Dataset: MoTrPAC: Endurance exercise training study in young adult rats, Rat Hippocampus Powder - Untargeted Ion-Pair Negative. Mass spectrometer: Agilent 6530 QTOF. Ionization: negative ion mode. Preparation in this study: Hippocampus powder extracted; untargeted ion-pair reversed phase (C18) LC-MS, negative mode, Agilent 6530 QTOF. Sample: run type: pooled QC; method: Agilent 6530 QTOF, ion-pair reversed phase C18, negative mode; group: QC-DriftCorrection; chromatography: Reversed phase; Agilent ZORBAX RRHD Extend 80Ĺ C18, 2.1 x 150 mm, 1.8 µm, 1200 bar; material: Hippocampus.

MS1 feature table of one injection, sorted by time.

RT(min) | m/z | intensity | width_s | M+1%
15.67 | 708.308 | 2.0e3 | 7 | -
15.67 | 636.384 | 2.0e3 | 8 | -
15.67 | 402.296 | 2.0e3 | 7 | -
15.67 | 931.510 | 1.9e3 | 6 | 52
15.67 | 850.500 | 1.9e3 | 6 | -
15.67 | 132.924 | 1.7e3 | 9 | -
15.67 | 882.613 | 1.6e3 | 10 | -
15.67 | 533.397 | 1.6e3 | 5 | -
15.67 | 561.357 | 1.5e3 | 21 | -
15.67 | 463.139 | 1.5e3 | 5 | -
15.67 | 947.865 | 1.4e3 | 7 | 81
15.67 | 613.390 | 1.4e3 | 8 | -
15.67 | 676.387 | 1.3e3 | 7 | -
15.67 | 323.220 | 1.2e3 | 7 | -
15.67 | 758.569 | 1.0e3 | 6 | -
15.67 | 971.648 | 1.0e3 | 4 | -
15.68 | 610.219 | 3.8e3 | 7 | -
15.68 | 634.338 | 3.3e3 | 7 | -
15.68 | 748.436 | 3.3e3 | 5 | 70
15.68 | 543.438 | 3.0e3 | 4 | -
15.68 | 241.217 | 2.5e3 | 7 | -
15.68 | 461.144 | 2.5e3 | 6 | -
15.68 | 784.583 | 2.5e3 | 5 | -
15.68 | 745.458 | 2.3e3 | 5 | 69
15.68 | 965.678 | 2.3e3 | 4 | 66
15.68 | 613.193 | 2.1e3 | 7 | -
15.68 | 751.412 | 1.9e3 | 5 | 50
15.68 | 616.168 | 1.8e3 | 7 | -
15.68 | 570.328 | 1.6e3 | 19 | -
15.68 | 630.284 | 1.5e3 | 7 | -
15.68 | 534.165 | 1.4e3 | 6 | -
15.68 | 656.316 | 1.3e3 | 8 | -
15.68 | 830.443 | 1.3e3 | 5 | -
15.68 | 576.375 | 1.1e3 | 18 | -
15.68 | 796.260 | 1.0e3 | 7 | -
15.70 | 998.165 | 5.1e3 | 5 | 36
15.70 | 567.343 | 5.1e3 | 7 | -
15.70 | 531.192 | 4.3e3 | 7 | 28
15.70 | 607.244 | 3.2e3 | 6 | 27
15.70 | 390.306 | 2.7e3 | 20 | -
15.70 | 537.319 | 1.6e3 | 4 | -
15.70 | 650.366 | 1.4e3 | 7 | -
15.70 | 692.223 | 1.4e3 | 6 | -
15.70 | 695.194 | 1.3e3 | 6 | -
15.72 | 564.366 | 3.9e3 | 8 | 33
15.72 | 826.488 | 1.2e3 | 37 | -
15.73 | 626.347 | 2.9e3 | 5 | 33
15.73 | 438.299 | 2.0e3 | 4 | -
15.73 | 632.475 | 1.8e3 | 4 | -
15.73 | 396.147 | 1.4e3 | 56 | -
15.73 | 920.549 | 1.1e3 | 19 | -
15.73 | 665.337 | 1.1e3 | 7 | -
15.75 | 411.252 | 5.1e3 | 5 | 20
15.75 | 621.338 | 2.0e3 | 7 | -
15.75 | 141.017 | 1.6e3 | 9 | -
15.75 | 493.254 | 1.5e3 | 9 | -
15.75 | 384.311 | 1.2e3 | 5 | -
15.75 | 790.586 | 1.2e3 | 13 | -
15.75 | 914.503 | 1.1e3 | 30 | 54
15.77 | 496.229 | 2.0e3 | 5 | -
15.77 | 627.431 | 1.9e3 | 5 | -
15.77 | 565.288 | 1.6e3 | 7 | -
15.77 | 598.970 | 1.3e3 | 18 | -
15.78 | 556.340 | 1.2e3 | 6 | -
15.78 | 862.505 | 1.2e3 | 17 | -
15.78 | 798.275 | 1.1e3 | 8 | -
15.78 | 346.295 | 1.1e3 | 4 | -
15.78 | 225.995 | 1.0e3 | 5 | -
15.80 | 840.285 | 4.5e3 | 8 | -
15.80 | 755.307 | 4.3e3 | 7 | -
15.80 | 952.403 | 3.9e3 | 6 | 54
15.80 | 925.262 | 3.1e3 | 7 | -
15.80 | 1010.240 | 2.2e3 | 6 | 41
15.80 | 352.211 | 1.9e3 | 6 | -
15.80 | 231.943 | 1.7e3 | 12 | -
15.80 | 923.525 | 1.6e3 | 22 | 63
15.80 | 883.250 | 1.5e3 | 6 | -
15.80 | 771.442 | 1.5e3 | 4 | -
15.80 | 713.296 | 1.4e3 | 7 | -
15.80 | 628.320 | 1.4e3 | 16 | -
15.80 | 546.313 | 1.4e3 | 8 | -
15.80 | 752.328 | 1.1e3 | 6 | -
15.80 | 674.400 | 1.1e3 | 9 | -
15.82 | 464.312 | 4.3e3 | 6 | -
15.82 | 267.233 | 4.1e3 | 9 | -
15.82 | 349.235 | 2.9e3 | 5 | -
15.82 | 1095.219 | 1.8e3 | 7 | -
15.82 | 931.530 | 1.5e3 | 14 | -
15.82 | 434.214 | 1.1e3 | 8 | -
15.82 | 548.343 | 1.1e3 | 8 | -
15.83 | 911.765 | 5.1e3 | 17 | -
15.83 | 465.321 | 3.2e3 | 6 | 31
15.83 | 549.288 | 1.4e3 | 12 | -
15.83 | 675.022 | 1.2e3 | 15 | -
15.85 | 826.787 | 5.0e3 | 18 | -
15.85 | 656.831 | 4.5e3 | 17 | -
15.85 | 474.978 | 2.3e3 | 20 | -
15.85 | 513.992 | 2.0e3 | 21 | -
15.85 | 554.006 | 2.0e3 | 19 | -
15.85 | 511.017 | 1.7e3 | 15 | -
15.85 | 392.975 | 1.5e3 | 17 | -
15.85 | 953.041 | 1.3e3 | 13 | -
15.85 | 677.998 | 1.3e3 | 19 | -
15.85 | 929.518 | 1.2e3 | 23 | -
15.85 | 648.384 | 1.1e3 | 9 | -
15.85 | 680.972 | 1.1e3 | 18 | -
15.87 | 569.358 | 4.9e3 | 9 | 48
15.87 | 596.357 | 4.6e3 | 9 | 48
15.87 | 741.809 | 4.4e3 | 18 | -
15.87 | 611.371 | 4.1e3 | 7 | 45
15.87 | 506.326 | 3.0e3 | 7 | -
15.87 | 486.876 | 2.8e3 | 20 | -
15.87 | 433.331 | 1.3e3 | 5 | -
15.87 | 559.956 | 1.2e3 | 18 | -
15.88 | 566.382 | 4.4e3 | 8 | 38
15.88 | 996.742 | 4.0e3 | 18 | -
15.88 | 610.374 | 3.7e3 | 8 | -
15.88 | 608.393 | 2.8e3 | 7 | -
15.88 | 907.530 | 2.1e3 | 14 | 78
15.88 | 877.500 | 1.8e3 | 7 | 75
15.88 | 528.474 | 1.7e3 | 8 | -
15.88 | 593.021 | 1.6e3 | 18 | -
15.88 | 654.336 | 1.6e3 | 6 | -
15.88 | 491.323 | 1.4e3 | 30 | -
15.88 | 496.309 | 1.4e3 | 40 | -
15.88 | 328.197 | 1.3e3 | 21 | -
15.88 | 809.939 | 1.2e3 | 7 | -
15.88 | 1122.996 | 1.1e3 | 14 | -
15.90 | 712.440 | 3.7e3 | 7 | 59
15.90 | 1166.696 | 3.6e3 | 16 | -
15.90 | 701.399 | 3.3e3 | 7 | 51
15.90 | 698.424 | 2.9e3 | 7 | 31
15.90 | 112.986 | 2.3e3 | 14 | -
15.90 | 450.299 | 2.0e3 | 6 | -
15.90 | 949.534 | 1.3e3 | 23 | -
15.90 | 1032.365 | 1.1e3 | 7 | -
15.92 | 1081.719 | 4.5e3 | 18 | -
15.92 | 390.227 | 3.7e3 | 7 | -
15.92 | 387.252 | 3.1e3 | 6 | 36
15.92 | 800.394 | 2.0e3 | 6 | -
15.92 | 472.231 | 1.7e3 | 6 | -
15.92 | 469.258 | 1.5e3 | 4 | -
15.92 | 636.010 | 1.4e3 | 18 | -
15.92 | 1038.019 | 1.3e3 | 15 | -
15.92 | 680.415 | 1.2e3 | 10 | -
15.92 | 624.388 | 1.1e3 | 11 | -
15.92 | 786.380 | 1.0e3 | 6 | -
15.93 | 544.283 | 3.0e3 | 12 | -
15.93 | 401.899 | 2.2e3 | 19 | -
15.93 | 316.921 | 2.0e3 | 17 | -
15.93 | 868.063 | 1.5e3 | 15 | -
15.93 | 516.966 | 1.5e3 | 18 | -
15.93 | 568.313 | 1.3e3 | 7 | -
15.95 | 820.220 | 4.7e3 | 6 | 33
15.95 | 905.198 | 3.9e3 | 5 | 29
15.95 | 552.352 | 3.8e3 | 6 | -
15.95 | 1012.183 | 3.1e3 | 6 | 39
15.95 | 595.995 | 2.1e3 | 16 | -
15.95 | 574.333 | 2.1e3 | 7 | -
15.95 | 726.318 | 1.8e3 | 5 | -
15.95 | 563.359 | 1.4e3 | 7 | -
15.95 | 571.352 | 1.2e3 | 15 | -
15.95 | 842.488 | 1.1e3 | 11 | -
15.95 | 748.438 | 1.1e3 | 6 | 76
15.97 | 644.318 | 4.2e3 | 5 | 52
15.97 | 990.176 | 3.6e3 | 5 | 27
15.97 | 647.291 | 3.6e3 | 5 | 37
15.97 | 961.626 | 2.1e3 | 4 | -
15.97 | 1160.132 | 1.9e3 | 6 | -
15.97 | 729.293 | 1.9e3 | 5 | -
15.97 | 1075.152 | 1.8e3 | 5 | -
15.97 | 486.378 | 1.3e3 | 5 | -
15.97 | 732.269 | 1.3e3 | 5 | -
15.97 | 499.364 | 1.3e3 | 9 | -
15.97 | 983.607 | 1.3e3 | 4 | -
15.97 | 898.508 | 1.2e3 | 28 | 86
15.97 | 829.266 | 1.2e3 | 4 | -
15.97 | 437.267 | 1.1e3 | 9 | -
15.97 | 692.410 | 1.1e3 | 9 | -
15.97 | 638.983 | 1.0e3 | 21 | -
15.98 | 415.308 | 3.8e3 | 6 | -
15.98 | 283.264 | 3.7e3 | 15 | 33
15.98 | 1088.652 | 3.6e3 | 5 | 53
15.98 | 789.444 | 2.1e3 | 6 | -
15.98 | 902.536 | 1.2e3 | 27 | -
15.98 | 828.501 | 1.1e3 | 14 | 54
16.00 | 746.385 | 4.4e3 | 8 | 36
16.00 | 568.364 | 3.4e3 | 7 | -
16.00 | 834.337 | 2.8e3 | 10 | 49
16.00 | 1173.629 | 2.4e3 | 5 | 56
16.00 | 1181.199 | 1.8e3 | 13 | 47
16.00 | 1187.747 | 1.6e3 | 5 | -
16.00 | 913.366 | 1.5e3 | 5 | -
16.00 | 834.531 | 1.4e3 | 5 | -
16.00 | 919.313 | 1.2e3 | 12 | -
16.02 | 143.992 | 3.7e3 | 13 | -
16.02 | 611.526 | 2.5e3 | 5 | 29
16.02 | 831.362 | 2.3e3 | 8 | 29
16.02 | 1190.718 | 2.2e3 | 6 | 70
16.02 | 922.288 | 1.8e3 | 10 | -
16.02 | 355.265 | 1.6e3 | 5 | -
16.02 | 828.390 | 1.2e3 | 7 | -
16.02 | 916.340 | 1.2e3 | 7 | -
16.03 | 508.340 | 3.7e3 | 8 | 36
16.03 | 837.311 | 3.4e3 | 10 | 34
16.03 | 558.333 | 2.6e3 | 7 | -
16.03 | 828.612 | 2.1e3 | 8 | 58
16.03 | 758.535 | 1.4e3 | 6 | -
16.03 | 1007.266 | 1.2e3 | 14 | -
16.05 | 945.578 | 5.3e3 | 7 | 57
16.05 | 1180.197 | 4.1e3 | 15 | -
16.05 | 752.334 | 3.9e3 | 10 | 49
16.05 | 506.327 | 3.4e3 | 7 | 26
16.05 | 948.554 | 2.9e3 | 7 | 62
16.05 | 323.221 | 2.4e3 | 4 | -
16.05 | 584.474 | 1.7e3 | 6 | -
16.05 | 668.224 | 1.7e3 | 9 | -
16.05 | 1027.579 | 1.7e3 | 5 | -
16.05 | 674.173 | 1.4e3 | 8 | -
16.05 | 971.614 | 1.2e3 | 6 | -
16.05 | 974.594 | 1.1e3 | 6 | -
16.07 | 1056.820 | 4.7e3 | 6 | 59
16.07 | 507.192 | 4.6e3 | 8 | -
16.07 | 942.603 | 3.1e3 | 8 | 59
16.07 | 1138.823 | 2.1e3 | 5 | 82
16.07 | 1030.557 | 2.0e3 | 7 | 63
16.07 | 414.360 | 1.6e3 | 7 | -
16.07 | 923.866 | 1.4e3 | 9 | 86
16.07 | 1141.801 | 1.2e3 | 5 | 66
16.08 | 697.463 | 4.9e3 | 6 | 43
16.08 | 700.437 | 4.8e3 | 7 | 42
16.08 | 893.680 | 4.5e3 | 5 | 59
16.08 | 586.530 | 3.5e3 | 6 | 46
16.08 | 583.245 | 3.3e3 | 7 | 39
16.08 | 589.195 | 3.3e3 | 8 | -
16.08 | 437.144 | 3.1e3 | 7 | -
16.08 | 782.442 | 2.2e3 | 5 | -
16.08 | 592.169 | 2.2e3 | 7 | -
16.08 | 439.139 | 2.0e3 | 3 | -
16.08 | 665.249 | 1.7e3 | 9 | -
16.08 | 785.418 | 1.7e3 | 5 | -
16.08 | 703.412 | 1.7e3 | 7 | -
16.08 | 630.386 | 1.6e3 | 8 | -
16.08 | 779.462 | 1.5e3 | 7 | -
16.08 | 934.592 | 1.3e3 | 4 | -
16.08 | 896.657 | 1.2e3 | 6 | -
16.08 | 724.692 | 1.2e3 | 5 | -
16.08 | 590.389 | 1.1e3 | 21 | -
16.08 | 883.567 | 1.1e3 | 9 | -
16.10 | 586.221 | 4.7e3 | 8 | 28
16.10 | 510.167 | 2.3e3 | 8 | -
16.10 | 671.198 | 2.0e3 | 6 | -
16.10 | 590.348 | 1.7e3 | 8 | -
16.10 | 696.347 | 1.6e3 | 7 | -
16.10 | 886.539 | 1.3e3 | 8 | -
16.10 | 842.509 | 1.2e3 | 7 | -
16.10 | 930.566 | 1.2e3 | 11 | -
16.10 | 280.159 | 1.1e3 | 29 | -
16.10 | 462.297 | 1.0e3 | 10 | -
16.12 | 594.378 | 1.3e3 | 9 | -
16.12 | 866.303 | 1.1e3 | 5 | -
16.13 | 846.526 | 1.2e3 | 5 | -
16.13 | 568.315 | 1.2e3 | 7 | -
16.13 | 528.475 | 1.1e3 | 7 | -
16.13 | 843.571 | 1.0e3 | 6 | -
16.15 | 644.448 | 3.3e3 | 5 | -
16.15 | 863.709 | 2.1e3 | 5 | -
16.15 | 726.452 | 1.3e3 | 5 | -
16.15 | 604.364 | 1.3e3 | 18 | -
16.17 | 830.630 | 3.1e3 | 5 | 44
16.17 | 889.588 | 2.8e3 | 8 | 50
16.17 | 854.627 | 2.5e3 | 6 | 42
16.17 | 528.261 | 2.2e3 | 8 | -
16.17 | 498.246 | 1.5e3 | 6 | -
16.17 | 732.450 | 1.4e3 | 11 | -
16.17 | 971.594 | 1.4e3 | 8 | -
16.17 | 132.924 | 1.3e3 | 14 | -
16.17 | 449.324 | 1.3e3 | 7 | -
16.17 | 799.540 | 1.1e3 | 6 | -
16.18 | 463.160 | 5.0e3 | 8 | 40
16.18 | 886.614 | 3.3e3 | 7 | 59
16.18 | 717.505 | 3.2e3 | 5 | 53
16.18 | 939.741 | 2.9e3 | 5 | 91
16.18 | 720.479 | 2.8e3 | 5 | 45
16.18 | 613.530 | 2.1e3 | 6 | -
16.18 | 697.213 | 1.9e3 | 8 | -
16.18 | 691.263 | 1.7e3 | 8 | -
16.18 | 950.881 | 1.6e3 | 8 | -
16.18 | 703.164 | 1.5e3 | 9 | -
16.18 | 532.436 | 1.5e3 | 7 | -
16.18 | 732.456 | 1.5e3 | 8 | 74
16.18 | 349.237 | 1.3e3 | 6 | -
16.18 | 685.519 | 1.2e3 | 4 | -
16.20 | 971.726 | 5.0e3 | 6 | 61
16.20 | 611.544 | 4.9e3 | 9 | 49
16.20 | 612.236 | 4.6e3 | 8 | 33
16.20 | 615.210 | 3.3e3 | 9 | 51
16.20 | 618.183 | 2.9e3 | 9 | -
16.20 | 834.474 | 2.4e3 | 7 | 80
16.20 | 974.702 | 2.3e3 | 6 | 71
16.20 | 339.200 | 2.1e3 | 46 | -
16.20 | 700.186 | 1.7e3 | 9 | -
16.20 | 1053.726 | 1.6e3 | 5 | 72
16.20 | 621.557 | 1.6e3 | 4 | -
16.20 | 802.487 | 1.3e3 | 5 | 65
16.20 | 831.499 | 1.3e3 | 7 | -
16.20 | 754.673 | 1.1e3 | 6 | -
16.20 | 852.503 | 1.1e3 | 41 | -
16.22 | 536.181 | 2.8e3 | 9 | -
16.22 | 1026.198 | 2.3e3 | 6 | 61
16.22 | 837.445 | 2.2e3 | 7 | 59
16.22 | 761.416 | 1.9e3 | 5 | -
16.22 | 535.412 | 1.8e3 | 6 | -
16.22 | 1056.706 | 1.8e3 | 5 | -
16.22 | 621.158 | 1.6e3 | 7 | -
16.22 | 922.423 | 1.3e3 | 6 | -
16.22 | 840.423 | 1.2e3 | 5 | -
16.22 | 919.450 | 1.1e3 | 4 | -
16.23 | 609.260 | 3.6e3 | 8 | 35
16.23 | 755.441 | 2.8e3 | 7 | 58
16.23 | 694.237 | 1.8e3 | 9 | 46
16.23 | 706.431 | 1.1e3 | 5 | -
16.23 | 558.292 | 1.0e3 | 10 | -
16.25 | 949.880 | 2.1e3 | 8 | -
16.28 | 889.202 | 3.1e3 | 6 | 25
16.28 | 974.180 | 2.9e3 | 7 | 30
16.28 | 1144.135 | 1.8e3 | 5 | -
16.28 | 713.298 | 1.3e3 | 6 | -
16.30 | 634.269 | 5.2e3 | 6 | 41
16.30 | 804.224 | 4.0e3 | 7 | 23
16.30 | 628.321 | 2.3e3 | 6 | -
16.30 | 631.295 | 2.1e3 | 6 | -
16.30 | 1059.156 | 2.0e3 | 7 | -
16.30 | 869.573 | 1.2e3 | 5 | -
16.30 | 826.485 | 1.1e3 | 12 | -
16.30 | 570.330 | 1.1e3 | 12 | -
16.32 | 269.248 | 4.6e3 | 7 | 21
16.32 | 390.001 | 3.1e3 | 7 | -
16.32 | 418.299 | 2.0e3 | 6 | -
16.32 | 435.289 | 1.9e3 | 6 | -
16.32 | 578.350 | 1.5e3 | 5 | -
16.32 | 882.514 | 1.4e3 | 11 | 75
16.32 | 328.198 | 1.3e3 | 15 | -
16.32 | 436.229 | 1.2e3 | 7 | -
16.33 | 354.226 | 2.0e3 | 7 | -
16.33 | 491.327 | 1.5e3 | 11 | -
16.33 | 913.517 | 1.4e3 | 11 | -
16.33 | 352.250 | 1.2e3 | 10 | -
16.33 | 566.100 | 1.1e3 | 51 | -
16.33 | 419.238 | 1.0e3 | 17 | -
16.35 | 351.250 | 2.3e3 | 7 | -
16.35 | 410.162 | 1.3e3 | 27 | -
16.35 | 854.519 | 1.1e3 | 35 | 52
16.35 | 574.347 | 1.1e3 | 7 | -
16.37 | 231.943 | 3.1e3 | 13 | -
16.37 | 569.359 | 2.1e3 | 8 | -
16.37 | 391.294 | 1.5e3 | 9 | -
16.37 | 720.988 | 1.4e3 | 45 | -
16.37 | 519.940 | 1.1e3 | 11 | -
16.38 | 444.315 | 3.9e3 | 6 | -
16.38 | 445.369 | 2.3e3 | 8 | 47
16.38 | 492.322 | 2.0e3 | 12 | -
16.40 | 490.332 | 2.2e3 | 7 | -
16.40 | 1049.009 | 1.9e3 | 6 | 82
16.40 | 566.381 | 1.6e3 | 12 | -
16.40 | 1060.000 | 1.1e3 | 9 | 108
16.40 | 580.116 | 1.1e3 | 9 | -
16.40 | 762.975 | 1.1e3 | 9 | -
16.42 | 389.268 | 3.0e3 | 7 | 39
16.42 | 889.522 | 2.4e3 | 14 | 56
16.42 | 443.247 | 2.2e3 | 8 | 43
16.42 | 886.551 | 2.1e3 | 14 | 53
16.42 | 604.363 | 1.4e3 | 6 | -
16.42 | 633.035 | 1.2e3 | 48 | -
16.42 | 468.285 | 1.2e3 | 22 | -
16.42 | 811.496 | 1.1e3 | 23 | -
16.43 | 392.241 | 3.8e3 | 6 | 36
16.43 | 506.242 | 1.4e3 | 7 | -
16.43 | 860.515 | 1.0e3 | 21 | -
16.45 | 913.578 | 1.9e3 | 6 | 61
16.45 | 467.287 | 1.8e3 | 10 | -
16.45 | 474.246 | 1.5e3 | 8 | -
16.45 | 826.497 | 1.4e3 | 27 | 83
16.45 | 399.322 | 1.3e3 | 19 | -
16.47 | 596.392 | 1.4e3 | 9 | -
16.47 | 856.532 | 1.0e3 | 16 | -
16.48 | 861.505 | 2.9e3 | 6 | 64
16.48 | 931.529 | 1.9e3 | 12 | -
16.48 | 599.368 | 1.6e3 | 11 | -
16.48 | 580.340 | 1.5e3 | 4 | -
16.50 | 357.279 | 1.3e3 | 8 | -
16.50 | 886.566 | 1.1e3 | 15 | -
16.52 | 1083.024 | 4.9e3 | 10 | 101
16.52 | 1115.501 | 3.7e3 | 9 | 109
16.52 | 1094.018 | 2.1e3 | 8 | 113
16.52 | 880.498 | 1.7e3 | 8 | 60
16.52 | 436.229 | 1.7e3 | 8 | -
16.52 | 937.579 | 1.3e3 | 7 | 93
16.52 | 951.572 | 1.3e3 | 8 | -
16.52 | 417.324 | 1.2e3 | 7 | -
